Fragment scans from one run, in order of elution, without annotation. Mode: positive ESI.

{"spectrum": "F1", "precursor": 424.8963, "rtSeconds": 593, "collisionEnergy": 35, "mz": [90.976, 220.933, 288.921, 89.059, 192.908, 300.245, 91.928, 93.900], "relInt": [100.0, 71.1, 53.5, 26.7, 21.8, 21.3, 19.0, 17.9]}

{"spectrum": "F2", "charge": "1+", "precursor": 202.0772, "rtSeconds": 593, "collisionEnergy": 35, "mz": [202.077, 102.091, 59.990, 106.884, 98.006, 87.967], "relInt": [100.0, 4.5, 3.8, 3.2, 2.9, 2.7]}

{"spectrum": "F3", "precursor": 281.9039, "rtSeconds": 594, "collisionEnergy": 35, "mz": [90.976, 173.462, 89.379, 136.340, 100.040], "relInt": [100.0, 80.2, 40.0, 35.1, 32.0]}

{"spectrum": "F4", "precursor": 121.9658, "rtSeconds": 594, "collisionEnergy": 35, "mz": [93.057, 89.121, 103.948], "relInt": [100.0, 88.0, 68.0]}

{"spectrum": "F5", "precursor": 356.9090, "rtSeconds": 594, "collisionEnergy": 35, "mz": [90.976, 220.934, 288.921, 296.294, 64.919, 261.234, 243.909, 93.006], "relInt": [100.0, 83.8, 26.5, 18.2, 17.4, 15.8, 14.5, 14.3]}

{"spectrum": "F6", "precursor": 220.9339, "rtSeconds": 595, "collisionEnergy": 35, "mz": [90.976, 212.240, 107.023, 131.028, 152.175, 99.918, 108.023, 96.931], "relInt": [100.0, 16.7, 15.6, 15.5, 15.5, 15.3, 14.5, 14.3]}

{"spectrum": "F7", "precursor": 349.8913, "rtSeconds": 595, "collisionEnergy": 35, "mz": [90.976, 89.059, 95.097, 90.076, 107.976], "relInt": [100.0, 16.3, 15.3, 15.1, 14.1]}

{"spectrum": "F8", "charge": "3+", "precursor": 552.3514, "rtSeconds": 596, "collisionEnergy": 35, "mz": [173.459, 1472.359, 535.454, 386.354, 279.355, 256.038, 1629.278, 214.017, 241.174, 287.590, 163.189], "relInt": [100.0, 18.3, 17.6, 15.4, 14.7, 14.4, 14.1, 12.8, 12.2, 12.2, 11.0]}

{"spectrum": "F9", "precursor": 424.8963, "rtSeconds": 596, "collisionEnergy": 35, "mz": [90.976, 220.934, 288.921, 89.059, 369.830, 258.907, 191.085], "relInt": [100.0, 99.3, 89.4, 29.2, 24.0, 22.0, 21.9]}

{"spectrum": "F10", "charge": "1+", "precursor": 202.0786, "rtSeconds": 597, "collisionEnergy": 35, "mz": [202.077, 65.003, 165.081, 180.957], "relInt": [100.0, 3.3, 3.2, 3.1]}

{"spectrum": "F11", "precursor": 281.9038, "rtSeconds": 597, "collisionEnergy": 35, "mz": [90.976, 73.028, 126.925, 82.018, 65.033], "relInt": [100.0, 84.6, 76.2, 67.6, 67.2]}

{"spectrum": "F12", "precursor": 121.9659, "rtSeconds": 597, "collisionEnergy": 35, "mz": [93.057, 95.946, 73.879, 96.997, 95.950], "relInt": [100.0, 73.8, 71.6, 71.2, 70.2]}

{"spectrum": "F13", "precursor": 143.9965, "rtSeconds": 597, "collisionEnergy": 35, "mz": [98.079, 72.080, 124.931, 122.878, 66.098], "relInt": [100.0, 89.3, 66.5, 64.1, 61.3]}

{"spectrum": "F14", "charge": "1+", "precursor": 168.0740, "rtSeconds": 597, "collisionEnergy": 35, "mz": [84.960, 168.074, 51.181, 149.406, 71.506, 53.178, 81.509, 91.422, 136.449, 51.816, 126.709, 149.673, 91.485, 85.822], "relInt": [100.0, 76.0, 71.7, 71.6, 67.7, 64.0, 64.0, 63.4, 62.5, 61.7, 61.2, 61.2, 59.3, 58.6]}

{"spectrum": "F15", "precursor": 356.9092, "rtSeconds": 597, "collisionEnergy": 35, "mz": [90.976, 220.934, 296.293, 288.920, 76.888, 71.978, 270.912, 142.048, 116.947], "relInt": [100.0, 61.5, 21.1, 21.0, 19.2, 19.0, 18.4, 17.6, 17.0]}

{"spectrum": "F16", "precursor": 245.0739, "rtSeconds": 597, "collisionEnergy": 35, "mz": [245.073, 158.029, 135.971, 62.040], "relInt": [100.0, 26.6, 25.0, 23.0]}

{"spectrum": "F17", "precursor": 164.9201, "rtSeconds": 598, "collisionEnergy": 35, "mz": [147.350, 147.360, 147.341, 147.369, 126.792, 147.378, 89.171, 60.296, 70.767, 93.813, 159.266, 90.871, 59.851, 51.678], "relInt": [100.0, 79.9, 55.8, 54.3, 47.9, 47.4, 47.3, 46.9, 42.5, 41.2, 39.1, 39.1, 38.6, 37.0]}

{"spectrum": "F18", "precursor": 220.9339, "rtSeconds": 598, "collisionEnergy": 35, "mz": [90.976, 105.990, 116.988, 80.017, 149.813, 87.971], "relInt": [100.0, 31.7, 27.0, 26.2, 25.7, 24.4]}

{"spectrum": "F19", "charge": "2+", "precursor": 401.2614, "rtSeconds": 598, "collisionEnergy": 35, "mz": [173.464, 173.455, 89.059, 471.808, 698.875, 496.334, 735.566, 349.509, 310.405, 247.415, 242.462, 180.131, 241.355, 152.559], "relInt": [100.0, 23.2, 21.8, 21.2, 21.1, 18.2, 17.8, 17.2, 17.1, 16.8, 16.2, 16.0, 15.9, 15.2]}

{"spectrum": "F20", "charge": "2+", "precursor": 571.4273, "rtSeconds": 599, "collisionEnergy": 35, "mz": [173.459, 133.085, 960.071, 1114.588, 1072.485, 734.852, 245.013, 402.761, 399.807, 526.007, 427.457, 503.148, 306.782, 172.324], "relInt": [100.0, 60.8, 50.4, 48.1, 44.7, 44.3, 40.8, 40.6, 39.5, 38.0, 37.5, 36.6, 35.9, 34.6]}

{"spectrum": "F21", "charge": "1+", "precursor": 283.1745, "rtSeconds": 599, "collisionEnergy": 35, "mz": [188.102, 80.947, 86.060, 70.065, 97.075, 212.909, 91.061, 101.126, 81.977, 68.898], "relInt": [100.0, 74.1, 73.9, 53.7, 36.7, 34.5, 34.3, 33.9, 31.0, 27.6]}

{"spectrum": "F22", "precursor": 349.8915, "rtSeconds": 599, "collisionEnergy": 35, "mz": [90.976, 277.102, 111.015], "relInt": [100.0, 22.8, 22.3]}

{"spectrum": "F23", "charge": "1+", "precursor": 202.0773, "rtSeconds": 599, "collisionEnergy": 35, "mz": [202.077, 102.091, 85.109, 192.941], "relInt": [100.0, 4.9, 3.4, 3.1]}

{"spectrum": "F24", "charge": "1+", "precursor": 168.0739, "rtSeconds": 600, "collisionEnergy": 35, "mz": [84.959, 101.085, 89.059, 55.957], "relInt": [100.0, 43.1, 39.6, 37.4]}

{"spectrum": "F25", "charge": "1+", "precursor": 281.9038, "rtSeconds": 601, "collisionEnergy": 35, "mz": [90.976, 135.074, 112.049, 62.079, 240.752, 160.831], "relInt": [100.0, 90.0, 84.3, 81.9, 77.7, 74.0]}

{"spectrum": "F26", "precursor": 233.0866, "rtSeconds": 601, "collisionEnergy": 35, "mz": [233.087, 173.464, 164.920, 121.676, 225.721, 60.807, 137.395, 77.084], "relInt": [100.0, 86.3, 48.3, 22.3, 21.2, 19.4, 18.7, 17.1]}

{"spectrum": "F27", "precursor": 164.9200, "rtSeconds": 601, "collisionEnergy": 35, "mz": [88.709, 146.687, 59.184, 52.167, 108.835, 81.498, 95.712, 79.175], "relInt": [100.0, 91.8, 90.5, 89.4, 85.4, 84.2, 83.3, 83.1]}

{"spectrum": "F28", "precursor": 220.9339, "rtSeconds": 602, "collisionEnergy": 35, "mz": [90.976, 173.457, 173.466, 56.488, 126.748, 115.856, 62.421, 66.304, 137.680, 88.883], "relInt": [100.0, 80.7, 56.1, 22.0, 20.9, 20.6, 19.8, 19.1, 19.1, 17.6]}

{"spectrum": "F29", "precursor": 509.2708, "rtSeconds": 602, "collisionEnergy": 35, "mz": [509.268, 387.428, 188.948, 291.123, 167.867, 261.877, 414.156, 349.425, 82.868, 88.976, 203.813, 263.823], "relInt": [100.0, 89.2, 82.4, 80.2, 79.0, 78.9, 78.0, 76.8, 72.9, 71.4, 70.0, 66.8]}

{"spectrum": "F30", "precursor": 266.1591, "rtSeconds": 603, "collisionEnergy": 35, "mz": [266.159, 104.107, 164.169, 70.988, 147.080], "relInt": [100.0, 18.1, 17.8, 15.5, 14.8]}

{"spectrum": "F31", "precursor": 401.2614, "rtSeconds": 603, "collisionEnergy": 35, "mz": [89.059, 133.085, 148.011, 339.992, 380.870, 88.984], "relInt": [100.0, 60.8, 53.8, 50.3, 49.4, 48.1]}

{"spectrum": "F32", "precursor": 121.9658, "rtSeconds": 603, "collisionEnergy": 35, "mz": [63.983, 72.907, 115.086], "relInt": [100.0, 98.0, 96.3]}

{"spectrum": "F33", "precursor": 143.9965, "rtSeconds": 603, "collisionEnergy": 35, "mz": [98.096, 98.079, 117.087, 69.052, 65.042, 72.080], "relInt": [100.0, 69.0, 52.9, 52.0, 49.8, 46.9]}

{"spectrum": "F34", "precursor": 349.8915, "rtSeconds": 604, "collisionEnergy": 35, "mz": [90.976, 175.785, 271.128, 77.060, 243.171], "relInt": [100.0, 19.3, 15.9, 15.0, 14.8]}

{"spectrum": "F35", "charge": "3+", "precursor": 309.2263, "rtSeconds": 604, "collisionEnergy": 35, "mz": [147.358, 173.464, 173.457, 647.536, 165.592, 326.016, 147.348, 432.556, 385.909, 441.911, 147.377, 392.165, 147.339, 225.032], "relInt": [100.0, 81.4, 61.7, 57.3, 56.9, 56.4, 54.9, 53.6, 53.5, 51.3, 51.2, 51.1, 50.8, 49.3]}

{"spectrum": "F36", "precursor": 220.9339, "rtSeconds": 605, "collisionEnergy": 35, "mz": [90.976, 116.957, 100.056, 73.068, 116.983, 168.063], "relInt": [100.0, 21.1, 20.8, 19.9, 19.6, 19.0]}

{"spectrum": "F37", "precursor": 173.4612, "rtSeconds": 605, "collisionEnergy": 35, "mz": [147.363, 147.354, 173.463, 147.372, 147.345, 147.337, 77.351, 56.049, 147.328, 61.331, 168.449, 121.432, 147.381, 165.612], "relInt": [100.0, 99.5, 97.2, 71.9, 70.4, 55.0, 51.7, 51.6, 50.6, 46.5, 45.8, 45.6, 44.8, 44.7]}

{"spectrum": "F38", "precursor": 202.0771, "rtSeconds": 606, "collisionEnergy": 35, "mz": [202.077, 76.063, 168.196, 131.956, 161.906, 110.089, 139.152, 93.029], "relInt": [100.0, 3.4, 3.2, 3.0, 2.9, 2.8, 2.8, 2.7]}

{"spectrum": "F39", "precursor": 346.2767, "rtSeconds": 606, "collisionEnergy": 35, "mz": [304.229, 93.036, 117.073, 75.026, 286.219, 61.992, 187.791, 202.094, 83.899], "relInt": [100.0, 87.7, 50.6, 49.2, 32.2, 28.6, 28.0, 27.2, 26.6]}

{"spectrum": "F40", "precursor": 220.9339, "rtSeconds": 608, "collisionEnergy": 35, "mz": [90.976, 173.464, 173.457, 154.288, 112.192, 88.707, 64.854, 127.451, 109.497, 159.609, 138.182, 107.926, 96.313], "relInt": [100.0, 43.7, 30.2, 25.6, 21.1, 21.1, 21.0, 20.9, 20.9, 20.9, 20.4, 20.1, 20.0]}

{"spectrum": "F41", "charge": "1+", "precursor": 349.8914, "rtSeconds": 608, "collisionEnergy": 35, "mz": [90.976, 89.059, 76.065, 151.096, 170.174], "relInt": [100.0, 36.3, 33.4, 29.8, 28.2]}

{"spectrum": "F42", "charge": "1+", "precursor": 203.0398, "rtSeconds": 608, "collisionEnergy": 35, "mz": [203.040, 62.981, 120.003, 185.029, 106.059, 107.059, 99.133], "relInt": [100.0, 32.7, 15.7, 10.7, 5.6, 5.5, 4.9]}

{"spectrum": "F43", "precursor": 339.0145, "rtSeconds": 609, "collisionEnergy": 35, "mz": [203.040, 181.058, 65.038, 242.204, 141.039, 266.195, 286.259, 74.092, 112.089, 131.154], "relInt": [100.0, 33.8, 3.6, 3.5, 3.4, 3.3, 3.2, 3.2, 3.0, 2.8]}

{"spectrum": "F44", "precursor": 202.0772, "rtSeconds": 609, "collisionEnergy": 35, "mz": [202.077, 61.004, 64.997, 97.032, 81.951], "relInt": [100.0, 3.5, 3.2, 3.2, 3.0]}

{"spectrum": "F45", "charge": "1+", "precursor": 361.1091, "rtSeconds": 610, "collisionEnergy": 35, "mz": [203.040, 120.003, 62.981, 185.029], "relInt": [100.0, 5.0, 4.4, 3.0]}

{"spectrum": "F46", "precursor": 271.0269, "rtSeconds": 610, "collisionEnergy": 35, "mz": [203.040, 120.003, 185.029, 95.085, 211.176, 178.054], "relInt": [100.0, 10.3, 6.5, 5.6, 5.1, 4.8]}

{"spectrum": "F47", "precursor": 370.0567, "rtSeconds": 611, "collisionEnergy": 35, "mz": [370.057, 121.065, 231.005, 248.008, 227.127, 165.090, 97.076, 96.068, 85.101, 71.085, 133.085], "relInt": [100.0, 14.5, 13.7, 13.1, 11.3, 9.6, 9.2, 9.2, 8.8, 7.2, 7.0]}

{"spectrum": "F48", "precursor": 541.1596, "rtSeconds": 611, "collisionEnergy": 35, "mz": [203.040, 383.091, 535.620, 497.991, 356.277], "relInt": [100.0, 31.4, 3.8, 3.4, 3.0]}

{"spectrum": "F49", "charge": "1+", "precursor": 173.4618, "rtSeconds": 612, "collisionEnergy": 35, "mz": [158.145, 153.130, 151.145, 59.928, 65.025, 154.162, 150.900, 52.077, 80.039, 65.020], "relInt": [100.0, 97.9, 97.9, 94.5, 91.7, 91.3, 87.6, 86.5, 83.6, 82.8]}

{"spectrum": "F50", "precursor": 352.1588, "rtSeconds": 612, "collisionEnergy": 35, "mz": [352.158, 341.067, 200.975, 80.871, 67.943, 167.212, 80.890, 286.846], "relInt": [100.0, 25.1, 20.9, 20.5, 19.7, 18.4, 18.2, 18.0]}

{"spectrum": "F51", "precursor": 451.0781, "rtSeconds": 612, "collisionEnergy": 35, "mz": [203.040, 383.091, 83.912, 67.921, 169.919, 368.116, 140.086, 248.091, 76.025], "relInt": [100.0, 19.0, 5.7, 5.7, 5.2, 5.1, 5.0, 4.9, 4.8]}

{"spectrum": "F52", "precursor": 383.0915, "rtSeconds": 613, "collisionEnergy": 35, "mz": [203.040, 97.020, 115.075], "relInt": [100.0, 12.9, 12.4]}

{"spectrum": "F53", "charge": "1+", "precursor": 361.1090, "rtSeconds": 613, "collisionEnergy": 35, "mz": [203.040, 120.003, 292.935, 290.154, 117.088, 275.194], "relInt": [100.0, 8.2, 4.8, 4.6, 4.4, 4.4]}

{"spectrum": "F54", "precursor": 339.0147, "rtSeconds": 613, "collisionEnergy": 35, "mz": [203.040, 181.058, 120.003, 111.020, 185.799, 329.196, 110.894, 319.692, 88.051, 109.065, 174.112, 154.871, 75.954], "relInt": [100.0, 14.0, 5.2, 4.7, 4.6, 4.5, 4.4, 4.3, 4.3, 4.3, 4.2, 4.1, 3.9]}

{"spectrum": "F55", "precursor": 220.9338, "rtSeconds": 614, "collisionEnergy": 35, "mz": [90.976, 147.354, 173.462, 147.363, 147.373, 147.391, 147.344, 73.531, 147.337, 147.382, 188.041, 76.565, 59.094, 68.854], "relInt": [100.0, 57.3, 52.4, 46.7, 35.2, 31.5, 29.0, 26.5, 26.1, 23.3, 20.8, 19.7, 19.7, 19.5]}

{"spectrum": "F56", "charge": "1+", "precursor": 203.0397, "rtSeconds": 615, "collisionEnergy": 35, "mz": [203.039, 62.981, 120.002, 128.086, 189.100, 93.083], "relInt": [100.0, 42.1, 26.4, 21.9, 21.8, 20.9]}

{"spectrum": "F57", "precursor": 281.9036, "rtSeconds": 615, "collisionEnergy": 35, "mz": [90.976, 136.060, 106.844, 139.074], "relInt": [100.0, 51.6, 50.1, 47.6]}

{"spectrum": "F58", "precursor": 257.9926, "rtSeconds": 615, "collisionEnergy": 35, "mz": [173.458, 173.465, 83.081, 78.177, 111.097, 60.812, 215.513, 129.534, 170.776, 72.720, 249.540, 198.740, 56.376], "relInt": [100.0, 81.3, 50.6, 49.9, 46.6, 46.5, 45.6, 43.6, 42.7, 41.2, 41.1, 39.9, 39.3]}

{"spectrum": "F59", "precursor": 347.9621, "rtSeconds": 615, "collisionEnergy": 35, "mz": [194.143, 345.141, 296.834, 190.986, 296.914, 124.995], "relInt": [100.0, 97.3, 95.0, 92.0, 91.7, 89.5]}

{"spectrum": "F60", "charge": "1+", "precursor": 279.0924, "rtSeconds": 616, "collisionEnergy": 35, "mz": [173.459, 236.788, 75.473, 123.320, 252.338, 79.020, 79.892, 58.276, 83.314], "relInt": [100.0, 47.0, 37.8, 36.9, 36.5, 35.4, 33.2, 33.1, 33.0]}

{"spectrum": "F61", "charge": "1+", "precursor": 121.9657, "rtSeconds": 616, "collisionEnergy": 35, "mz": [93.057, 94.065, 80.049, 80.984], "relInt": [100.0, 99.6, 89.3, 74.2]}

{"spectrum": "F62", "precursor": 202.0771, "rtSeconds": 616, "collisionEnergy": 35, "mz": [202.077, 56.065, 188.063, 53.969, 85.109, 106.888], "relInt": [100.0, 4.5, 4.2, 3.4, 3.4, 3.3]}

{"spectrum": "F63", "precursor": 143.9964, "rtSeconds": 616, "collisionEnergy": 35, "mz": [88.012, 65.092, 105.044], "relInt": [100.0, 93.0, 91.2]}

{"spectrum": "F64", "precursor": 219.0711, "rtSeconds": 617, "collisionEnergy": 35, "mz": [173.459, 219.071, 60.114, 66.058, 151.578, 80.149, 60.795, 54.554], "relInt": [100.0, 41.9, 22.3, 21.0, 21.0, 20.4, 20.3, 20.2]}

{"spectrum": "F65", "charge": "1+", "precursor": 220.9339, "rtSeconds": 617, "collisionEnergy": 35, "mz": [173.460, 90.976, 73.766, 81.188, 70.546, 119.943], "relInt": [100.0, 60.9, 8.8, 8.4, 8.4, 8.1]}

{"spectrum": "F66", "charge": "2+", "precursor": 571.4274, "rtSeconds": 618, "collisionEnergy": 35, "mz": [173.461, 173.471, 133.085, 743.760, 302.821, 217.984, 436.465, 252.752, 185.751, 218.379, 219.692, 224.884, 136.668, 145.045], "relInt": [100.0, 20.1, 14.7, 12.9, 12.7, 12.4, 12.3, 12.2, 11.9, 11.7, 11.3, 10.5, 10.2, 10.1]}

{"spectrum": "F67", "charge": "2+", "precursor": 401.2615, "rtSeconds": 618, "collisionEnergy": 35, "mz": [173.463, 147.360, 147.369, 147.349, 147.341, 133.085, 89.059, 389.889, 454.003, 442.191, 341.599, 147.377, 312.447, 543.102], "relInt": [100.0, 95.9, 82.2, 78.2, 72.6, 69.8, 62.9, 58.4, 58.0, 57.6, 56.0, 54.5, 53.9, 52.2]}

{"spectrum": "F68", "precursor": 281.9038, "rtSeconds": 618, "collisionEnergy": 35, "mz": [90.976, 173.461, 73.548, 216.278, 257.438, 206.566, 59.804, 72.470, 164.465, 110.054, 59.274, 86.214, 80.231], "relInt": [100.0, 80.0, 37.8, 37.7, 36.2, 35.9, 34.9, 32.2, 31.9, 31.2, 30.6, 30.2, 30.1]}

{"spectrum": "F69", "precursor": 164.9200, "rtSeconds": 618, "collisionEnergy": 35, "mz": [164.920, 158.365, 151.445, 90.226, 99.766, 82.028, 63.148, 72.624, 122.272, 75.013, 80.155, 134.225, 58.244, 87.758], "relInt": [100.0, 94.9, 92.4, 89.3, 87.5, 86.0, 85.4, 83.9, 82.4, 80.8, 80.3, 80.1, 77.4, 76.2]}

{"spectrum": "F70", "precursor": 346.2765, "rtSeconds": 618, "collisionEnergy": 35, "mz": [304.229, 75.026, 93.036, 117.073, 85.883, 76.987], "relInt": [100.0, 72.2, 69.6, 52.0, 30.2, 27.1]}

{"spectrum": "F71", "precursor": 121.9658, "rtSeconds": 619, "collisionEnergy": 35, "mz": [80.049, 83.456, 67.775, 106.604, 70.746, 66.012, 120.199], "relInt": [100.0, 91.9, 88.9, 87.0, 84.5, 84.5, 81.7]}

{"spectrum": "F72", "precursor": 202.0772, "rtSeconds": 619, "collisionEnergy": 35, "mz": [202.077, 133.084, 187.779, 71.018, 84.953, 83.987], "relInt": [100.0, 3.4, 3.3, 2.9, 2.8, 2.7]}

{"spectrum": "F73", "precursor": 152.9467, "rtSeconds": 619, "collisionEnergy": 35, "mz": [108.044, 71.082, 62.076, 71.890], "relInt": [100.0, 67.7, 65.1, 56.7]}

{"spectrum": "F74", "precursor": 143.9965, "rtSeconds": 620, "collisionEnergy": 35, "mz": [98.096, 69.889, 100.856], "relInt": [100.0, 71.0, 66.8]}

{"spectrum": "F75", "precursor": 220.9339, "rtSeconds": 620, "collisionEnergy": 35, "mz": [90.976, 173.459, 126.406, 56.093, 120.053, 62.765, 55.454, 53.995, 54.861, 58.311, 142.612, 86.707], "relInt": [100.0, 84.7, 22.4, 22.3, 22.3, 22.0, 21.2, 20.7, 20.3, 20.2, 18.6, 18.3]}

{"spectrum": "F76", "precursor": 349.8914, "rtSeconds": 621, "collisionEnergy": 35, "mz": [90.976, 334.958, 201.065, 152.110, 115.155], "relInt": [100.0, 46.4, 45.2, 41.5, 37.6]}

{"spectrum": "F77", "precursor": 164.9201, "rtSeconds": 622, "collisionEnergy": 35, "mz": [56.072, 112.928, 62.981, 51.994, 126.993], "relInt": [100.0, 88.0, 85.2, 83.2, 82.8]}

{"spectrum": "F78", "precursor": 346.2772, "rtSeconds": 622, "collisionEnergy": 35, "mz": [93.036, 304.229, 75.026, 286.218, 62.976, 133.021, 343.241, 210.820, 145.860, 64.924], "relInt": [100.0, 97.6, 55.0, 32.4, 20.3, 19.7, 19.3, 18.8, 18.7, 17.4]}

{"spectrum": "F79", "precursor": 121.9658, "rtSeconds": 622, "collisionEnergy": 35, "mz": [106.493, 55.324, 104.615, 71.704, 96.706, 62.691], "relInt": [100.0, 99.4, 97.6, 88.2, 82.8, 74.6]}

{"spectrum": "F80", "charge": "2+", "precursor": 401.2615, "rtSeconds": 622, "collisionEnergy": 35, "mz": [173.458, 173.467, 133.086, 89.059, 716.948, 375.870, 222.557, 353.172, 150.441, 139.336, 136.000, 112.967, 94.342, 103.790], "relInt": [100.0, 35.6, 33.3, 23.4, 23.3, 22.7, 22.0, 22.0, 18.3, 15.9, 15.1, 13.5, 12.7, 12.6]}

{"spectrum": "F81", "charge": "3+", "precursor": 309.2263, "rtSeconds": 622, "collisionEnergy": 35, "mz": [173.463, 537.626, 401.297, 657.475, 204.668, 145.590, 148.959, 180.447, 151.429, 131.121, 105.605, 125.883, 120.392, 118.523], "relInt": [100.0, 25.8, 23.5, 23.3, 20.3, 20.2, 20.1, 18.0, 16.1, 16.0, 14.6, 14.6, 14.6, 13.5]}

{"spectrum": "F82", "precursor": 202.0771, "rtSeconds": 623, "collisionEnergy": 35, "mz": [202.077, 102.091, 80.947, 125.137, 58.065], "relInt": [100.0, 3.6, 3.1, 3.0, 2.9]}

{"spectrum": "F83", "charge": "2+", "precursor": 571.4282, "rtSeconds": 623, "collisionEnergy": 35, "mz": [173.457, 173.467, 133.085, 1092.529, 800.411, 905.568, 425.066, 743.499, 808.653, 697.643, 249.354, 153.676, 192.561, 131.356], "relInt": [100.0, 48.5, 26.6, 18.2, 17.7, 17.6, 16.6, 15.7, 15.3, 14.6, 13.8, 13.8, 13.6, 13.6]}

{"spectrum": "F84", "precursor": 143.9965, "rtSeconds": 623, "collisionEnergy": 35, "mz": [72.080, 65.018, 95.930], "relInt": [100.0, 89.5, 85.0]}

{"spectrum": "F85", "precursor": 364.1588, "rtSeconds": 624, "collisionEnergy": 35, "mz": [364.159, 134.894, 343.847, 109.065, 69.887], "relInt": [100.0, 20.7, 16.8, 16.3, 13.8]}

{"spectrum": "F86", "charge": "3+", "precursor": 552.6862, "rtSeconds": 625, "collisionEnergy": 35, "mz": [147.357, 173.463, 147.365, 434.063, 147.374, 588.029, 177.111, 175.570, 196.724, 324.219, 1461.535, 1053.081, 147.349, 426.710], "relInt": [100.0, 96.0, 81.8, 67.9, 66.3, 64.4, 62.8, 62.0, 60.9, 60.4, 60.1, 59.9, 58.8, 56.3]}

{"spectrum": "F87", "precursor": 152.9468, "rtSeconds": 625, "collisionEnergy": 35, "mz": [147.367, 147.357, 147.347, 147.376, 64.261, 115.198, 139.933, 147.338, 116.255, 58.497, 77.136, 57.678, 50.403, 93.626], "relInt": [100.0, 96.3, 84.7, 71.1, 59.9, 58.5, 52.9, 50.1, 49.1, 47.4, 47.1, 44.2, 43.3, 43.2]}

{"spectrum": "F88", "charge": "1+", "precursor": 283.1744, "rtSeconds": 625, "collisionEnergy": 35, "mz": [70.065, 127.086, 155.081, 217.248], "relInt": [100.0, 76.5, 41.9, 25.1]}

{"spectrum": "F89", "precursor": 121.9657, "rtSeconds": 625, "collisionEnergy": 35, "mz": [105.069, 59.395, 114.384, 57.090, 113.689, 63.179, 88.423, 70.312, 78.342], "relInt": [100.0, 88.5, 85.2, 79.2, 76.2, 73.9, 68.9, 65.8, 65.2]}

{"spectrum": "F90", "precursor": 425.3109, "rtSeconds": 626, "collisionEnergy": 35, "mz": [220.934, 90.976, 117.138, 124.898, 136.101, 134.033, 348.392, 83.988, 297.147], "relInt": [100.0, 96.2, 54.1, 51.7, 49.2, 48.6, 47.5, 46.1, 44.9]}

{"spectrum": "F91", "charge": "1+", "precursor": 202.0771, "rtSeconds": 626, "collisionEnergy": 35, "mz": [202.077, 102.091, 150.001, 176.016], "relInt": [100.0, 3.8, 3.3, 2.9]}

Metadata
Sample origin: Homo sapiens
Instrument: Obitrap ID-X Tribrid
Run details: clinical group: deceased body donor; time: 219 days post-mortem; method: HILIC, positive ESI, metabolomics; material: tibial bone; decomposition stage: Skeletonised
Title: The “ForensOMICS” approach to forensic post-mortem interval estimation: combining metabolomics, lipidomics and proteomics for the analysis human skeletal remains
